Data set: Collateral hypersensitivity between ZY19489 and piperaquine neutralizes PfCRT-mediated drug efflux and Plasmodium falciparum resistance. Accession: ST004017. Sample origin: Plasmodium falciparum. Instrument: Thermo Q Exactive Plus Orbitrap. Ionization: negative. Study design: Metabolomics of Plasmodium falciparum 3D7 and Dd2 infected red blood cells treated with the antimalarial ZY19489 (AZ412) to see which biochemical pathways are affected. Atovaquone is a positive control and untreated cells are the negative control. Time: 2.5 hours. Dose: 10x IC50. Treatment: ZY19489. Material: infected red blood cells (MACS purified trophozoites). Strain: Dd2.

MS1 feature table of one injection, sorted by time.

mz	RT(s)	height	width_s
564.832	846	1.1e5	10
951.903	846	1.1e5	7
802.810	846	1.1e5	5
174.627	846	1.0e5	8
224.998	846	9.9e4	5
388.868	846	9.5e4	19
542.856	846	9.5e4	6
832.391	846	8.2e4	3
384.903	846	7.8e4	6
462.861	846	7.3e4	7
546.943	846	7.3e4	5
538.864	846	3.8e5	5
579.797	846	3.1e5	10
915.358	846	1.7e5	6
450.882	846	1.6e5	6
544.964	846	1.1e5	6
308.979	846	9.3e4	7
186.936	846	8.6e4	6
641.323	846	8.6e4	8
553.340	846	8.4e4	9
565.320	846	8.2e4	7
484.943	846	7.8e4	6
184.990	847	7.9e4	6
174.961	848	3.7e5	9
174.989	848	9.2e4	5
174.971	848	7.8e4	10
174.941	849	2.1e5	5
282.953	849	1.4e5	8
174.964	849	1.3e5	6
174.968	849	8.6e4	3
174.926	849	8.2e4	9
288.910	849	7.3e4	8
465.359	849	6.9e4	10
264.952	849	1.6e5	9
166.015	849	1.1e5	6
839.051	849	9.9e4	6
403.832	850	6.2e5	24
174.933	850	1.6e5	8
918.034	850	2.7e5	6
663.087	850	2.3e5	6
132.995	850	9.7e4	11
588.076	850	9.6e4	6
174.975	851	1.2e5	3
174.981	852	1.3e5	5
198.077	852	1.3e5	8
159.066	853	3.1e5	28
166.975	853	1.3e5	7
187.061	853	1.3e5	23
284.223	853	1.1e5	12
372.903	854	5.4e5	19
136.077	854	2.4e5	16
270.135	854	7.1e4	10
250.973	854	6.9e4	6
196.939	854	5.7e5	70
496.943	854	3.0e5	5
139.040	854	1.4e5	6
442.018	855	4.0e5	5
578.960	855	2.5e5	5
194.927	855	2.1e5	2
450.982	855	7.7e4	5
275.018	856	2.9e5	6
174.973	856	2.0e5	4
174.940	856	1.5e5	4
256.960	856	1.3e5	61
617.982	856	1.2e5	5
172.062	856	9.4e4	8
232.046	856	2.1e5	5
192.023	856	1.8e5	14
130.051	856	1.4e5	10
282.953	857	1.9e5	7
219.087	857	1.4e5	4
188.093	857	1.2e5	10
174.980	857	8.2e4	4
266.958	858	1.8e5	5
168.991	858	1.7e5	5
248.024	859	2.2e5	5
624.853	859	2.2e5	6
370.892	860	2.8e5	5
140.967	860	2.8e5	7
177.040	860	2.3e5	8
195.927	860	1.6e5	6
175.024	860	1.2e5	5
217.016	860	1.0e5	14
176.917	860	9.7e4	7
546.856	860	8.6e4	5
392.874	860	8.2e4	5
183.978	860	7.9e4	7
202.002	860	7.6e4	15
294.906	860	2.3e5	8
131.994	860	1.9e5	6
196.932	860	1.7e5	6
470.870	860	1.4e5	8
204.994	860	9.9e4	10
216.909	860	9.2e4	5
203.998	860	7.6e4	8
184.974	861	1.5e5	7
202.999	861	1.1e5	14
142.963	861	1.0e5	8
558.065	862	1.2e5	6
302.045	862	8.4e4	5
284.114	862	8.5e4	7
194.997	862	7.9e4	6
199.061	863	2.2e5	7
344.030	863	1.7e5	4
166.966	863	8.8e4	5
352.900	863	1.6e5	7
228.052	863	6.9e4	5
176.936	864	4.6e5	6
174.941	864	1.4e5	5
396.038	865	2.3e5	4
440.133	865	3.0e5	6
514.953	865	1.4e5	7
137.061	865	7.7e4	11
338.989	866	4.9e5	8
474.034	866	3.1e5	5
173.046	866	1.1e5	8
219.563	866	7.0e4	7
112.041	866	1.7e5	8
260.150	866	1.6e5	31
205.072	866	1.5e5	10
176.926	866	1.3e5	5
157.076	866	8.3e4	13
155.035	866	7.3e4	8
208.062	867	9.3e4	6
334.958	868	6.3e5	4
194.967	868	8.7e4	6
155.057	868	7.0e4	11
173.009	868	4.1e5	5
154.966	868	2.8e5	6
192.972	868	1.5e5	6
518.903	868	1.2e5	5
174.974	868	1.1e5	4
256.971	868	8.4e4	5
155.085	868	7.2e4	7
203.056	869	2.8e5	11
200.129	869	2.4e5	15
153.056	869	1.9e5	7
156.067	869	1.2e5	8
282.981	869	7.7e4	6
213.113	869	7.6e4	19
268.192	870	1.4e5	12
233.103	871	5.7e5	83
189.077	871	5.6e5	8
153.016	871	3.9e5	27
152.019	871	3.2e5	27
195.027	871	1.4e5	16
194.030	871	1.2e5	18
246.135	871	9.8e4	64
160.936	871	8.8e4	29
179.015	871	7.7e4	19
185.082	872	2.5e5	16
174.085	872	2.1e5	8
219.028	872	1.2e5	13
127.077	872	8.7e4	22
199.098	872	7.7e4	9
253.039	872	6.7e4	7
168.981	872	8.0e4	6
211.098	874	3.5e5	7
224.057	874	7.8e4	5
452.953	874	1.7e5	6
523.990	874	8.8e4	6
191.093	875	5.5e5	35
161.082	875	4.8e5	8
448.005	875	1.1e5	6
777.952	875	9.4e4	6
853.053	875	8.8e4	4
281.122	875	8.7e4	8
217.035	875	8.6e4	13
427.020	875	7.8e4	5
623.969	875	9.9e4	7
201.094	875	7.4e4	8
289.108	875	6.8e4	7
401.016	877	3.2e5	5
221.023	877	1.0e5	14
133.009	877	8.3e4	22
238.038	877	8.2e4	13
263.035	877	6.8e4	14
185.046	877	7.8e4	13
259.097	878	8.9e4	5
262.038	878	8.8e4	12
115.077	878	2.1e5	6
219.087	879	1.6e5	25
303.084	879	1.3e5	6
189.094	880	2.2e5	7
251.112	880	8.7e4	6
261.096	880	8.1e4	27
244.119	880	7.1e4	7
286.239	880	5.4e5	10
416.358	880	7.9e4	12
304.079	882	3.2e5	5
199.061	882	2.4e5	8
415.355	883	3.2e5	12
287.078	883	1.2e5	5
317.099	884	1.1e5	5
196.976	887	2.3e5	5
182.989	887	1.5e5	26
259.166	887	7.1e4	11
272.114	887	3.6e5	6
228.124	887	3.1e5	7
410.028	887	1.8e5	6
289.068	887	1.2e5	6
158.082	889	1.9e5	15
377.136	889	1.1e5	5
248.024	889	8.5e4	5
305.045	889	5.4e5	5
226.145	889	5.3e5	350
157.051	889	2.8e5	7
167.108	889	8.0e4	7
113.061	889	7.8e4	8
598.052	890	8.6e4	6
233.159	890	8.3e4	18
196.062	890	8.3e4	9
303.084	892	2.5e5	5
219.087	894	1.7e5	30
355.261	895	2.7e5	10
217.003	896	3.0e5	79
205.072	896	1.9e5	7
199.081	896	1.1e5	6
151.023	896	1.1e5	46
226.109	896	8.2e4	9
343.140	897	2.7e5	6
304.177	897	1.2e5	28
300.182	897	8.7e4	21
224.057	897	8.4e4	5
209.138	898	6.9e4	10
333.112	898	1.0e5	6
208.134	900	5.7e5	9
217.072	900	5.6e5	3
153.016	900	3.9e5	46
457.604	900	2.3e5	6
244.156	900	1.7e5	15
150.024	900	1.4e5	44
151.020	900	1.9e5	46
302.161	900	1.2e5	37
243.171	900	9.0e4	38
169.048	900	7.4e4	58
203.035	900	7.1e4	35
270.135	901	2.2e5	8
220.027	902	1.9e5	33
195.027	902	1.8e5	31
197.023	902	1.7e5	35
217.035	902	1.4e5	26
184.098	902	1.3e5	65
238.038	902	1.2e5	29
263.035	902	1.2e5	27
219.028	903	2.0e5	32
262.038	903	1.9e5	28
196.026	903	1.7e5	36
194.030	903	1.7e5	43
226.996	903	1.5e5	6
261.042	903	1.1e5	31
219.030	903	1.0e5	33
179.015	903	1.0e5	44
210.077	903	9.5e4	7
178.018	903	7.8e4	44
195.030	903	6.8e4	36
218.031	903	2.4e5	33
239.034	903	1.0e5	32
121.030	905	6.1e5	14
169.087	906	5.1e5	9
289.166	906	3.3e5	33
224.057	906	2.0e5	5
462.067	906	1.4e5	5
133.009	906	9.3e4	45
131.014	906	8.7e4	46
214.072	906	7.1e4	10
343.140	908	3.6e5	6
333.111	908	1.5e5	6
275.150	908	8.9e4	65
369.590	908	9.4e4	6
213.077	908	8.4e4	7
464.098	908	7.6e4	5
138.020	909	1.2e5	8
286.239	910	5.8e5	8
284.114	910	2.5e5	5
183.103	910	7.5e4	24
159.098	910	7.4e4	9
129.056	911	3.3e5	13
187.061	911	1.7e5	7
287.129	911	1.1e5	8
157.083	911	8.0e4	9
132.013	911	6.9e4	45
241.106	911	3.1e5	7
358.224	911	1.7e5	9
316.124	911	1.2e5	7
293.119	911	9.3e4	7
175.061	911	8.4e4	8
265.127	912	6.2e5	8
319.213	912	6.2e5	5
272.117	912	4.8e5	7
247.117	912	4.8e5	8
202.113	912	4.1e5	8
264.131	912	3.1e5	8
246.120	912	2.4e5	8
326.202	912	2.0e5	5
248.116	912	1.4e5	7
333.192	912	1.4e5	10
271.121	912	1.3e5	7
357.049	912	1.3e5	6
317.120	912	1.2e5	7
217.125	912	1.1e5	7
185.099	912	9.6e4	8
286.133	912	7.7e4	6
392.266	912	7.3e4	9
317.197	912	7.2e4	6
207.101	912	6.9e4	8
389.274	912	1.4e5	8
388.271	914	6.4e5	8
167.071	914	2.4e5	8
159.106	914	2.0e5	6
239.090	914	1.7e5	10
139.077	914	1.6e5	13
315.182	914	1.4e5	6
219.087	915	2.6e5	11
384.240	915	2.2e5	5
386.255	915	2.1e5	9
159.117	915	1.4e5	8
262.115	915	1.3e5	9
266.134	915	1.2e5	11
113.097	915	9.4e4	10
242.213	915	9.4e4	13
316.213	915	9.0e4	16
226.072	915	8.5e4	8
261.096	915	3.1e5	6
224.129	915	2.8e5	9
263.112	915	2.8e5	8
242.140	915	2.7e5	26
214.145	915	2.1e5	23
260.100	915	1.6e5	6
401.339	915	1.0e5	47
112.085	915	1.0e5	13
245.120	915	8.3e4	11
237.075	915	7.2e4	5
258.135	916	2.0e5	15
200.986	916	9.8e4	5
198.114	917	3.9e5	35
264.137	917	3.3e5	12
131.071	917	2.6e5	8
180.103	917	1.1e5	35
345.276	918	2.2e5	9
238.072	918	7.0e4	5
186.077	918	3.8e5	11
496.027	918	1.7e5	6
284.223	918	1.2e5	13
196.098	918	7.2e4	37
234.090	918	7.1e4	29
143.108	919	4.4e5	9
302.052	919	4.2e5	6
152.019	919	2.8e5	46
294.170	919	1.6e5	12
342.045	919	1.4e5	6
212.129	919	1.3e5	65
274.130	919	6.9e4	15
159.107	920	7.3e4	15
169.062	921	1.3e5	8
286.130	921	9.2e4	7
214.109	921	7.8e4	17
457.245	921	5.6e5	5
170.119	921	3.8e5	56
455.229	921	3.5e5	6
203.093	921	2.0e5	13
453.214	921	1.3e5	5
337.147	921	7.9e4	6
481.084	922	2.7e5	6
123.624	922	2.6e5	6
197.082	922	1.5e5	11
439.159	922	1.2e5	5
495.081	922	1.1e5	8
227.090	922	1.0e5	8
191.020	922	7.5e4	5
154.051	922	7.5e4	8
385.187	922	2.6e5	6
303.193	922	1.7e5	12
360.130	922	1.6e5	5
212.093	922	1.5e5	13
235.097	922	1.0e5	7
174.988	922	7.6e4	5
258.208	922	7.3e4	10
270.986	922	6.8e4	4
443.229	923	6.5e5	5
323.131	923	2.1e5	6
374.255	923	1.3e5	8
344.136	923	1.0e5	5
395.111	923	1.0e5	6
603.262	923	8.1e4	5
683.167	923	7.1e4	5
191.093	924	3.5e5	11
251.112	924	2.7e5	8
189.094	924	2.0e5	7
191.090	924	1.5e5	6
130.944	924	1.2e5	17
450.083	924	1.0e5	5
184.134	924	9.5e4	12
127.001	924	7.5e4	56
204.124	924	7.4e4	17
258.101	924	7.2e4	6
305.197	924	7.2e4	6
153.092	924	6.9e4	10
442.209	924	5.8e5	5
259.097	924	9.2e4	8
